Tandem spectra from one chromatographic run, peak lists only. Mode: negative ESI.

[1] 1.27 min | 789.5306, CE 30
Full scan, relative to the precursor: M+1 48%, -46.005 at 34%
m/z (Th),int (%)
201.073,2.5
202.079,100.0
203.086,47.7
253.218,2.2
283.265,4.9
327.233,2.2

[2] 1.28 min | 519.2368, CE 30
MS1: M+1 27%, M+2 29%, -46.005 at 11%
m/z (Th),int (%)
61.999,1.4
78.039,1.5
135.945,1.7
202.059,2.3
202.079,100.0
203.086,46.1
499.555,1.6

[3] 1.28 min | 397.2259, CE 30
m/z (Th),int (%)
61.988,2.9
201.069,2.0
202.079,100.0
203.086,53.0
224.092,2.9
242.105,6.3
339.200,52.9
340.203,5.2
352.041,64.2
397.227,29.9

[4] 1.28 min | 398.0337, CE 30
m/z (Th),int (%)
61.989,4.1
202.079,20.5
203.086,9.8
242.104,8.7
325.185,5.2
339.199,55.8
340.202,12.9
352.040,100.0
353.044,12.7
398.034,7.5

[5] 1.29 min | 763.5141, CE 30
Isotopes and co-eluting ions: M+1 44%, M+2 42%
m/z (Th),int (%)
122.976,2.4
201.071,1.9
202.043,2.3
202.059,1.7
202.079,100.0
203.086,47.8
283.265,3.1
303.233,2.0
412.234,1.7

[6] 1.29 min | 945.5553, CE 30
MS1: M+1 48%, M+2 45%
m/z (Th),int (%)
201.073,3.7
202.057,2.4
202.079,100.0
203.086,51.1
372.710,1.9

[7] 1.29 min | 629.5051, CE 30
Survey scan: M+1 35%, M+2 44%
m/z (Th),int (%)
171.103,6.8
192.804,3.8
201.070,3.9
202.079,100.0
203.086,50.1
255.194,3.0
281.248,3.0
335.811,3.5
383.687,3.2
443.972,3.0

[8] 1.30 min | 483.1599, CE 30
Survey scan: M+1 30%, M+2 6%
m/z (Th),int (%)
95.879,3.3
149.060,6.9
166.061,3.0
180.079,3.1
200.050,4.3
202.079,100.0
203.086,50.4
224.068,13.8
445.066,2.9

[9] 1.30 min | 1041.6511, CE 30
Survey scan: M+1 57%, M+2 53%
m/z (Th),int (%)
202.055,6.5
202.079,100.0
202.102,5.7
203.086,55.6
466.259,3.1
520.557,3.5

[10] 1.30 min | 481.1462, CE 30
m/z (Th),int (%)
60.035,3.9
143.071,5.7
149.061,41.2
202.079,100.0
203.086,47.7
445.244,15.6

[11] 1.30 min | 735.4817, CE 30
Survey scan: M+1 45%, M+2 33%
m/z (Th),int (%)
92.929,11.0
110.900,12.6
202.079,100.0
203.086,59.6
253.218,21.7
254.222,12.4
277.218,19.4
279.234,29.3
281.248,24.0
283.264,16.1

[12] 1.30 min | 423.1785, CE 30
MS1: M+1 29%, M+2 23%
m/z (Th),int (%)
80.965,9.5
118.112,2.8
129.983,3.1
202.057,3.1
202.079,100.0
203.086,39.5
233.189,2.9
339.204,3.8
387.204,8.3

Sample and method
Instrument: Thermo Orbitrap Exploris 120
Run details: run type: pooled QC; chromatography: HILIC; ACQUITY UPLC BEH Amide (150 x 2.1 mm, 1.7 μm); material: Tumor cells
Project: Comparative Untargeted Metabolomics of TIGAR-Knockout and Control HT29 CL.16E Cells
